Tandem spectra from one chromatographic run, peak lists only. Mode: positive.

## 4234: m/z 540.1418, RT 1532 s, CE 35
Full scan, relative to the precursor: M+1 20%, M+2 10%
• 233.1295	3
• 308.1611	9
• 318.1227	4
• 336.1638	34
• 393.2158	5
• 411.1576	100
• 465.2338	15
• 522.2012	8

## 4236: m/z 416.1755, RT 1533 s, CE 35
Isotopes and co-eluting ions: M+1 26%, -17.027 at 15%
• 162.9596	4
• 166.1451	2
• 222.8589	3
• 303.0164	3
• 320.2849	10
• 320.9955	42
• 338.8477	100

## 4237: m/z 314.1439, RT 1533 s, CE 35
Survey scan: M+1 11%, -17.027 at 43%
• 134.8864	31
• 152.1288	7
• 286.2729	5
• 296.1816	18
• 296.9088	100

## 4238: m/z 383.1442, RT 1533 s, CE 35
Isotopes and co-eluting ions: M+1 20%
• 145.0624	4
• 203.0550	10
• 217.1205	4
• 221.1444	10
• 227.1102	4
• 245.1665	8
• 263.1012	62
• 347.1748	13
• 348.1987	6
• 365.1635	100

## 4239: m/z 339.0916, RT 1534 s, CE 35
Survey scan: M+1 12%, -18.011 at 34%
• 144.9919	8
• 163.0782	22
• 176.9557	12
• 219.1335	16
• 249.1288	5
• 294.0558	5
• 303.1746	13
• 304.2434	7
• 321.1301	100
• 330.0512	4

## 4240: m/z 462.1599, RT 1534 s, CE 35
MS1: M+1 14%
• 166.0667	17
• 281.9594	2
• 395.1931	4
• 426.3173	2
• 444.1188	100

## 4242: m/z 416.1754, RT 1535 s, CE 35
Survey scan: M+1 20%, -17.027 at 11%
• 166.1574	3
• 302.9446	2
• 320.3055	12
• 321.0557	39
• 338.8348	100
• 397.2428	2
• 398.0691	3
• 398.7170	10

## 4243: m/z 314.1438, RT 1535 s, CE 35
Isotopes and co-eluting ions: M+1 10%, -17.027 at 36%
• 134.8374	31
• 152.0578	4
• 295.9886	10
• 296.8497	100

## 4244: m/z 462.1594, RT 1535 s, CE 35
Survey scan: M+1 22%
• 166.0663	17
• 282.0339	4
• 426.2462	3
• 444.1527	100
• 453.2413	3

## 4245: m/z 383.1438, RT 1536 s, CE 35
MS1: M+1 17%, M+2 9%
• 203.0329	9
• 217.1143	5
• 221.0628	11
• 227.1404	4
• 245.0653	8
• 263.1309	63
• 329.1325	3
• 347.1562	14
• 348.2054	8
• 365.1725	100

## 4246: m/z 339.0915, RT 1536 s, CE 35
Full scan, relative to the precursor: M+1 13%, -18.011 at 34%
• 144.9076	7
• 158.8961	5
• 163.0738	13
• 219.0760	8
• 294.3243	5
• 302.2241	6
• 302.8973	11
• 320.1719	27
• 321.0221	100
• 329.9318	6

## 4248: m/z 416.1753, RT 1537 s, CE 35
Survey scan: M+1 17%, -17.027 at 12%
• 162.9790	7
• 166.1262	4
• 222.8575	4
• 302.8120	4
• 320.2897	17
• 320.9468	53
• 338.3438	21
• 338.9674	100
• 397.1987	4
• 398.6543	13

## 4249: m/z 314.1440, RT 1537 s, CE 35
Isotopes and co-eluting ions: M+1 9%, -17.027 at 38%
• 134.8630	28
• 152.0297	3
• 295.8398	9
• 296.8508	100

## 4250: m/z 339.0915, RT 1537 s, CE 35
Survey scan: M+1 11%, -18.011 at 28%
• 144.9678	13
• 158.8795	5
• 162.9639	31
• 219.1365	14
• 258.0639	7
• 260.9927	7
• 294.1747	11
• 303.3282	12
• 320.3295	49
• 321.0383	100

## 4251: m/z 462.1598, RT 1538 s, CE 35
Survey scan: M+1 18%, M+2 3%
• 166.0653	24
• 300.1572	2
• 329.7370	2
• 425.8326	2
• 444.1138	100

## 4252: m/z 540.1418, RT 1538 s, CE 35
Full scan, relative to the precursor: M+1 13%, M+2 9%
• 233.1702	5
• 308.0757	10
• 336.0878	35
• 393.0770	3
• 411.1665	100
• 447.2197	3
• 465.2015	15
• 522.2291	10

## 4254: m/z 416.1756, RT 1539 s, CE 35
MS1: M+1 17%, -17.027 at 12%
• 162.9449	5
• 166.1002	3
• 222.8745	4
• 303.0273	3
• 320.1274	10
• 320.9129	59
• 338.2182	16
• 338.9295	100
• 397.9315	5
• 398.7318	11

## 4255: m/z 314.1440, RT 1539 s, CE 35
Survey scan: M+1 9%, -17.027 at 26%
• 135.0462	24
• 286.2549	7
• 296.7092	100

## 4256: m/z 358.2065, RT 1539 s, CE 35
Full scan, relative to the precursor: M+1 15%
• 133.0423	3
• 151.0340	100
• 295.0013	5
• 312.3406	2
• 312.9691	12

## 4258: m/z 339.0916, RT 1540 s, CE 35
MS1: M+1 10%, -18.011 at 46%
• 144.8741	7
• 163.0307	28
• 177.0498	7
• 219.1814	9
• 293.1837	7
• 294.1898	8
• 302.8690	11
• 303.7346	8
• 320.0822	39
• 320.9445	100

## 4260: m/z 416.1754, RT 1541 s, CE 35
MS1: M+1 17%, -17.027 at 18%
• 162.9074	7
• 166.0647	4
• 222.8662	3
• 302.9897	4
• 320.3078	16
• 320.9420	47
• 338.3572	22
• 339.0409	100
• 398.1190	4
• 398.8606	9

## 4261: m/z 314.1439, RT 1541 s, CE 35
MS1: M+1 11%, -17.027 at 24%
• 134.9616	38
• 151.9563	3
• 180.0758	2
• 269.9310	2
• 296.0769	23
• 296.9014	100

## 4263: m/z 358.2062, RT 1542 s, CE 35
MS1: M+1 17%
• 151.0903	100
• 294.9998	3
• 312.8615	14

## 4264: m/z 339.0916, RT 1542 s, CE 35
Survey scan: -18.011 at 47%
• 162.9642	22
• 177.0120	7
• 251.0800	5
• 257.9753	7
• 284.9695	5
• 292.8795	10
• 304.1724	5
• 320.1767	26
• 321.0361	100
• 329.8245	6

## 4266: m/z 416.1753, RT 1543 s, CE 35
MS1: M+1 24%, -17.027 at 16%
• 162.8557	3
• 166.0100	4
• 222.9148	2
• 302.9019	3
• 320.3100	15
• 321.0179	41
• 338.8617	100
• 397.2174	2
• 398.0676	2
• 398.7596	9

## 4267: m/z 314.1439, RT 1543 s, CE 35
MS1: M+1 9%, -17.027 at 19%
• 134.9125	35
• 296.0863	11
• 296.9153	100

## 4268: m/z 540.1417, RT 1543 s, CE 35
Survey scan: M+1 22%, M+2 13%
• 233.0976	5
• 308.1122	9
• 318.1078	3
• 336.0356	32
• 393.0953	3
• 411.1313	100
• 465.2089	14
• 522.1825	8

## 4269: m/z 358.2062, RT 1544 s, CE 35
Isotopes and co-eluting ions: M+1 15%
• 133.0060	3
• 151.0350	100
• 294.9213	5
• 312.3856	5
• 313.0991	13
• 339.9048	4

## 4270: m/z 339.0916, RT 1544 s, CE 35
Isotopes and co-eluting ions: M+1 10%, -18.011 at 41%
• 144.9474	8
• 159.0037	10
• 162.8822	22
• 176.9956	6
• 235.1669	6
• 278.2026	9
• 292.9590	8
• 302.9393	23
• 321.0942	100
• 329.9253	8

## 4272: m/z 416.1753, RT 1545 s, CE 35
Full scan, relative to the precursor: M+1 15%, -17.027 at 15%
• 162.9997	5
• 166.1173	4
• 222.7687	3
• 302.8767	3
• 320.1703	8
• 320.9625	47
• 338.8373	100
• 356.1742	2
• 397.2380	2

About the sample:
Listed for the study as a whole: Petroselinum crispum, blank sample
Acquired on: LTQ-FT (Thermo Fisher Scientific)
Sample: treatment: cultivation shelf grown; cultivar: Paramount; organism: Petroselinum crispum; tissue: shoot
Study: LC-MS analysis of parsley
